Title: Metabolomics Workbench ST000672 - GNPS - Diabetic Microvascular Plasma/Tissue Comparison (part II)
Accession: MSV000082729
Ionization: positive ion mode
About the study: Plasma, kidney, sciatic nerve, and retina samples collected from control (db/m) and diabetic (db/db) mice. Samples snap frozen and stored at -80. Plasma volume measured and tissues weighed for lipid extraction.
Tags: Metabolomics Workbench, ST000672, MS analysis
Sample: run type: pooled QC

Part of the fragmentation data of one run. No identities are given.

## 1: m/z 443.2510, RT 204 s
  [102.130,15]
  [277.016,26]
  [309.209,41]
  [322.960,28]
  [323.225,321]
  [339.000,32]
  [339.020,15]
  [341.224,11]
  [382.248,15]
  [383.011,17]
  [383.250,95]
  [383.288,20]
  [426.324,12]
  [443.255,1000]

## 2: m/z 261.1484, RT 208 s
  [88.109,98]
  [98.977,1000]
  [99.981,292]
  [140.005,95]
  [141.009,133]
  [141.038,246]
  [158.997,142]
  [159.033,208]
  [159.998,193]
  [177.061,160]
  [200.061,113]
  [201.060,193]
  [220.060,95]
  [220.131,95]

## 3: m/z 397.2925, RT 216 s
  [88.112,101]
  [102.129,16]
  [137.155,16]
  [155.030,96]
  [173.043,166]
  [256.966,32]
  [276.896,18]
  [276.944,44]
  [285.166,199]
  [323.238,27]
  [334.940,12]
  [336.947,13]
  [362.181,12]
  [397.294,1000]

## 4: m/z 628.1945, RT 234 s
  [149.044,38]
  [207.033,94]
  [223.062,220]
  [266.999,243]
  [281.051,225]
  [297.083,81]
  [341.017,189]
  [355.070,1000]
  [371.101,989]
  [429.084,147]
  [445.119,294]
  [593.168,40]
  [611.180,68]
  [628.192,756]

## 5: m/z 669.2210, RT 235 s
  [59.062,82]
  [59.066,53]
  [196.101,33]
  [278.169,13]
  [279.092,55]
  [279.121,146]
  [279.190,27]
  [279.208,40]
  [413.269,145]
  [549.082,56]
  [669.217,1000]

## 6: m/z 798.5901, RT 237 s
  [113.133,21]
  [149.023,229]
  [167.033,64]
  [261.147,39]
  [279.158,82]
  [391.284,1000]
  [408.310,30]
  [798.582,152]

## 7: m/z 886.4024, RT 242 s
  [119.086,61]
  [571.162,61]
  [572.166,67]
  [649.211,163]
  [650.214,292]
  [689.239,172]
  [690.244,368]
  [730.276,123]
  [767.289,270]
  [768.292,1000]
  [807.318,152]
  [808.323,810]
  [883.534,97]

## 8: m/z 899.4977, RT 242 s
  [184.071,13]
  [427.305,20]
  [428.287,33]
  [714.499,25]
  [714.530,79]
  [887.357,19]
  [890.359,93]
  [891.374,1000]
  [892.368,160]
  [892.419,42]
  [899.502,47]

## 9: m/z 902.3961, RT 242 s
  [649.208,68]
  [689.238,76]
  [729.270,33]
  [767.284,159]
  [807.316,139]
  [882.540,36]
  [885.362,1000]
  [886.612,60]
  [887.084,87]
  [887.320,98]
  [887.531,185]
  [887.760,139]
  [888.014,133]
  [902.390,142]

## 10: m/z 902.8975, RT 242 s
  [571.164,15]
  [649.209,44]
  [650.211,12]
  [689.240,57]
  [690.243,16]
  [729.271,17]
  [767.286,125]
  [768.291,57]
  [807.318,95]
  [808.320,42]
  [885.362,1000]
  [886.365,730]
  [887.364,20]
  [902.893,56]

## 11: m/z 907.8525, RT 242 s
  [515.194,33]
  [885.370,52]
  [886.372,59]
  [890.384,103]
  [904.458,48]
  [907.851,1000]

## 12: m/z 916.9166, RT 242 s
  [649.221,45]
  [689.240,80]
  [767.265,50]
  [767.293,75]
  [807.317,52]
  [808.326,35]
  [885.303,26]
  [885.366,1000]
  [886.367,891]
  [902.381,109]
  [903.398,91]
  [908.353,81]
  [909.340,48]
  [916.926,27]

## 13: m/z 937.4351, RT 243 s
  [88.114,18]
  [689.237,13]
  [767.291,55]
  [807.317,43]
  [885.365,1000]
  [886.361,45]
  [902.394,178]
  [907.349,11]
  [937.427,74]

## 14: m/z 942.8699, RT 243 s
  [119.092,14]
  [552.405,10]
  [611.125,18]
  [689.229,11]
  [767.289,38]
  [807.335,29]
  [885.362,386]
  [904.335,1000]
  [904.849,23]
  [908.365,23]
  [934.346,64]
  [934.847,12]
  [942.864,615]

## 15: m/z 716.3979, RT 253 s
  [119.088,188]
  [285.182,89]
  [325.331,80]
  [417.376,112]
  [431.223,245]
  [552.228,59]
  [553.460,45]
  [563.294,75]
  [565.303,545]
  [573.408,121]
  [601.514,155]
  [681.500,49]
  [699.375,980]
  [716.399,1000]

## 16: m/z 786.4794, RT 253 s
  [88.113,64]
  [184.075,88]
  [396.213,14]
  [396.272,14]
  [396.296,92]
  [396.458,29]
  [601.523,12]
  [768.745,7]
  [769.267,13]
  [769.461,7]
  [786.479,1000]

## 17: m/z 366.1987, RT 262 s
  [84.081,21]
  [88.114,412]
  [173.050,19]
  [180.085,17]
  [201.047,123]
  [223.107,98]
  [265.114,17]
  [279.093,1000]
  [283.207,17]
  [314.925,29]
  [324.189,30]
  [338.103,15]
  [349.303,42]
  [366.198,229]

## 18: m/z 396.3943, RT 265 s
  [59.063,1000]
  [88.114,69]
  [102.129,35]
  [112.084,26]
  [154.030,19]
  [284.173,22]
  [295.200,50]
  [313.161,27]
  [338.357,17]
  [351.342,54]
  [361.363,29]
  [378.234,18]
  [379.249,24]
  [396.396,915]

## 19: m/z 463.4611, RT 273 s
  [123.118,26]
  [164.986,16]
  [179.002,30]
  [179.998,17]
  [247.060,18]
  [248.062,23]
  [307.296,16]
  [324.325,18]
  [390.371,102]
  [428.251,559]
  [446.123,18]
  [446.257,28]
  [446.434,19]
  [463.461,1000]

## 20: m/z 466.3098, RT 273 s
  [88.114,8]
  [91.059,16]
  [119.086,299]
  [265.166,7]
  [293.192,532]
  [371.235,613]
  [371.265,8]
  [431.256,105]
  [466.308,1000]

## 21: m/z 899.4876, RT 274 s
  [201.160,11]
  [367.193,31]
  [503.191,591]
  [622.481,20]
  [693.293,14]
  [695.499,1000]
  [696.517,35]
  [831.427,172]
  [831.453,15]
  [880.478,16]
  [880.502,52]
  [880.541,112]
  [899.488,984]

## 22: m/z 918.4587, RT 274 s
  [223.972,12]
  [367.196,8]
  [503.185,483]
  [590.217,9]
  [695.502,12]
  [733.462,12]
  [831.427,222]
  [915.538,8]
  [918.461,1000]

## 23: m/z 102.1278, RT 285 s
  [53.005,8]
  [57.073,13]
  [58.069,23]
  [60.048,635]
  [60.084,327]
  [67.995,6]
  [72.083,8]
  [74.098,10]
  [84.084,7]
  [102.129,1000]

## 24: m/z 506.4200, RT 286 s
  [88.114,786]
  [123.117,121]
  [124.119,53]
  [366.331,72]
  [367.337,147]
  [432.380,196]
  [433.387,1000]
  [489.450,39]
  [504.849,63]
  [506.419,488]

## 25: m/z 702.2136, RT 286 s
  [207.033,74]
  [223.065,188]
  [266.996,99]
  [281.048,239]
  [297.087,93]
  [324.982,39]
  [341.020,307]
  [355.069,602]
  [371.102,620]
  [429.088,467]
  [445.120,457]
  [519.126,47]
  [667.169,102]
  [702.212,1000]

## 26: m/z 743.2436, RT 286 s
  [59.062,127]
  [59.069,27]
  [353.142,100]
  [413.275,288]
  [628.519,178]
  [743.241,1000]

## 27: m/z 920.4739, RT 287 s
  [503.185,49]
  [504.188,7]
  [504.204,12]
  [505.201,555]
  [726.143,8]
  [833.442,242]
  [917.550,7]
  [920.475,1000]

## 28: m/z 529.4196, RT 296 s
  [59.062,623]
  [88.113,160]
  [123.125,84]
  [139.120,45]
  [413.267,1000]
  [529.412,504]

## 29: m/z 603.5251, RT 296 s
  [102.133,28]
  [174.143,11]
  [212.114,24]
  [213.129,12]
  [441.282,26]
  [538.254,95]
  [540.469,19]
  [558.425,32]
  [558.462,905]
  [558.497,100]
  [568.451,20]
  [603.522,1000]

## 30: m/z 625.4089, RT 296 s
  [79.056,6]
  [105.070,118]
  [137.062,8]
  [147.082,7]
  [365.325,5]
  [385.300,5]
  [411.373,5]
  [413.266,18]
  [487.368,35]
  [503.468,9]
  [504.461,155]
  [521.222,6]
  [562.535,10]
  [625.410,1000]
